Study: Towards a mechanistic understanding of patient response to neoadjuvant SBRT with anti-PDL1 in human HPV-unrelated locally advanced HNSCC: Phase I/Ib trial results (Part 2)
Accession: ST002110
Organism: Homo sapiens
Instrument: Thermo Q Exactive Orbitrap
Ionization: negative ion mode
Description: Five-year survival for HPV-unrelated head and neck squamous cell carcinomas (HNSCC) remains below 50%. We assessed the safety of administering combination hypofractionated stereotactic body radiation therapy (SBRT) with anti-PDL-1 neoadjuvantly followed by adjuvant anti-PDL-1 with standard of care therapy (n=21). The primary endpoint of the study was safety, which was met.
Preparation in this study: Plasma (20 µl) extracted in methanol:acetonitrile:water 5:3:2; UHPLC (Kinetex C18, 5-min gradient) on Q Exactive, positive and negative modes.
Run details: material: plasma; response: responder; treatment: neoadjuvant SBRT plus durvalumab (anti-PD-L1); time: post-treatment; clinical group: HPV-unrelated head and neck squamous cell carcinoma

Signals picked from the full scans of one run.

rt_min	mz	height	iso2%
4.04	132.038	1.1e4	-
4.04	126.066	9.6e3	-
4.04	208.934	9.2e3	-
4.04	101.974	8.9e3	-
4.06	89.013	7.8e4	-
4.06	168.077	1.8e4	-
4.06	204.088	1.6e4	-
4.06	222.936	1.3e4	-
4.06	125.071	1.0e4	-
4.06	123.055	2.4e5	-
4.06	105.044	2.3e5	-
4.06	118.040	2.3e5	-
4.06	107.043	1.9e5	-
4.06	140.985	1.5e5	-
4.06	131.035	1.2e5	-
4.06	156.920	3.8e4	-
4.06	132.922	3.7e4	-
4.06	111.055	3.7e4	-
4.06	196.909	3.6e4	-
4.06	116.971	3.6e4	-
4.06	178.972	2.3e4	-
4.06	248.978	1.9e4	-
4.06	143.035	1.9e4	-
4.06	169.051	1.9e4	-
4.06	154.927	1.6e4	-
4.06	76.957	1.6e4	-
4.06	270.960	1.6e4	-
4.06	220.913	1.5e4	-
4.06	178.962	1.4e4	-
4.06	139.061	1.3e4	-
4.06	219.088	1.2e4	-
4.06	199.061	1.2e4	-
4.06	217.072	1.1e4	-
4.06	184.874	1.0e4	-
4.07	130.040	2.3e5	-
4.07	134.035	2.0e5	-
4.07	134.972	1.4e5	-
4.07	213.001	1.1e5	-
4.07	100.984	1.0e5	-
4.07	119.060	6.6e4	-
4.07	272.883	6.1e4	-
4.07	149.046	6.0e4	-
4.07	135.055	5.1e4	-
4.07	181.008	3.7e4	-
4.07	74.960	3.6e4	-
4.07	173.956	2.4e4	-
4.07	152.082	1.6e4	-
4.07	129.044	1.6e4	-
4.07	434.724	1.6e4	-
4.07	150.961	1.6e4	-
4.07	118.968	1.2e4	-
4.07	151.069	1.0e4	-
4.07	171.076	1.0e4	-
4.07	154.935	1.0e4	-
4.07	170.046	9.9e3	-
4.07	178.979	9.7e3	-
4.07	156.964	9.6e3	-
4.07	128.979	8.7e3	-
4.08	99.005	2.0e5	-
4.08	163.061	1.3e5	-
4.08	176.983	1.1e5	-
4.08	166.993	5.6e4	-
4.08	94.028	4.6e4	-
4.08	115.005	4.4e4	-
4.08	202.073	3.1e4	-
4.08	138.909	3.0e4	-
4.08	295.004	2.9e4	-
4.08	147.055	2.4e4	-
4.08	144.922	2.4e4	-
4.08	254.961	2.3e4	-
4.08	188.938	2.3e4	-
4.08	156.954	2.2e4	-
4.08	191.093	1.9e4	-
4.08	191.056	1.9e4	-
4.08	206.897	1.8e4	-
4.08	210.925	1.8e4	-
4.08	194.939	1.6e4	-
4.08	196.062	1.6e4	-
4.08	169.011	1.5e4	-
4.08	259.007	1.4e4	-
4.08	166.956	1.4e4	-
4.08	273.883	1.4e4	-
4.08	214.939	1.2e4	-
4.08	273.023	1.2e4	-
4.08	158.054	1.1e4	-
4.08	164.963	1.1e4	-
4.08	207.088	1.1e4	-
4.08	80.915	9.4e3	-
4.08	190.887	9.4e3	-
4.08	200.954	8.6e3	-
4.08	178.072	7.6e3	-
4.09	246.981	1.8e4	-
4.09	198.965	1.8e4	-
4.09	174.886	1.4e4	-
4.09	182.988	1.2e4	-
4.09	181.072	1.2e4	-
4.09	232.083	9.7e3	-
4.09	145.097	8.4e3	-
4.09	270.942	9.4e3	-
4.10	152.977	7.7e4	-
4.10	162.959	5.8e4	-
4.10	102.955	5.7e4	-
4.10	190.954	4.9e4	-
4.10	164.956	3.3e4	-
4.10	204.970	3.3e4	-
4.10	234.983	2.7e4	-
4.10	92.926	2.6e4	-
4.10	151.061	2.3e4	-
4.10	164.977	1.9e4	-
4.10	180.972	1.7e4	-
4.10	209.004	1.5e4	-
4.10	213.077	8.6e3	-
4.11	162.967	1.9e5	-
4.11	218.949	4.4e4	-
4.11	232.965	3.0e4	-
4.11	184.949	2.5e4	-
4.11	214.073	2.1e4	-
4.11	178.902	2.0e4	-
4.11	228.931	1.9e4	-
4.11	203.056	1.8e4	-
4.11	176.045	1.8e4	-
4.11	188.057	1.8e4	-
4.11	122.966	1.6e4	-
4.11	158.035	1.6e4	-
4.11	196.072	1.3e4	-
4.11	172.051	1.2e4	-
4.11	206.905	9.1e3	-
4.11	220.083	8.6e3	-
4.11	194.988	1.9e4	-
4.11	161.034	8.6e3	-
4.12	280.989	2.5e4	-
4.12	180.925	2.0e4	-
4.12	149.034	1.7e4	-
4.12	94.924	1.7e4	-
4.12	142.974	1.6e4	-
4.12	274.976	1.3e4	-
4.12	163.966	1.1e4	-
4.12	149.071	1.0e4	-
4.12	176.935	7.4e3	-
4.13	152.938	2.9e4	-
4.13	174.066	2.5e4	-
4.13	153.066	1.7e4	-
4.13	190.061	1.5e4	-
4.13	177.041	1.3e4	-
4.13	135.038	1.3e4	-
4.13	208.920	1.1e4	-
4.13	184.915	9.2e3	-
4.14	187.062	3.6e4	-
4.14	112.050	1.5e4	-
4.14	140.001	1.1e4	-
4.14	176.057	1.0e4	-
4.14	131.081	8.0e3	-
4.14	193.072	3.0e4	-
4.14	240.945	2.1e4	-
4.14	157.011	1.4e4	-
4.14	92.013	1.1e4	-
4.14	103.029	1.0e4	-
4.14	126.066	9.4e3	-
4.15	136.050	2.4e5	-
4.15	148.050	2.0e5	-
4.15	121.039	1.0e5	-
4.15	160.050	4.9e4	-
4.15	179.056	3.0e4	-
4.15	231.937	2.9e4	-
4.15	137.045	2.7e4	-
4.15	104.952	1.9e4	-
4.15	238.833	1.7e4	-
4.15	128.958	1.5e4	-
4.15	142.061	1.2e4	-
4.15	253.217	7.3e3	-
4.17	111.038	9.0e3	-
4.17	141.984	6.4e3	-
4.20	96.027	1.1e4	-
4.20	246.939	6.8e3	-
4.22	163.050	1.2e4	-
4.22	208.072	6.6e3	-
4.23	139.039	6.1e3	-
4.23	166.061	4.6e4	-
4.23	85.039	2.0e4	-
4.23	137.054	1.8e4	-
4.23	155.035	8.2e3	-
4.23	116.042	7.8e3	-
4.23	209.067	7.7e3	-
4.23	154.050	7.3e3	-
4.23	156.943	6.6e3	-
4.23	131.081	6.6e3	-
4.24	218.963	6.7e3	-
4.24	170.081	6.3e3	-
4.26	122.043	8.1e3	-
4.26	131.045	7.6e3	-
4.26	184.954	6.3e3	-
4.26	312.927	6.2e3	-
4.26	93.020	6.0e3	-
4.27	115.002	1.1e4	-
4.29	122.974	5.9e3	-
4.29	153.054	5.9e3	-
4.30	121.998	9.8e3	-
4.30	148.014	5.9e3	-
4.30	346.055	4.9e3	-
4.30	144.044	6.0e3	-
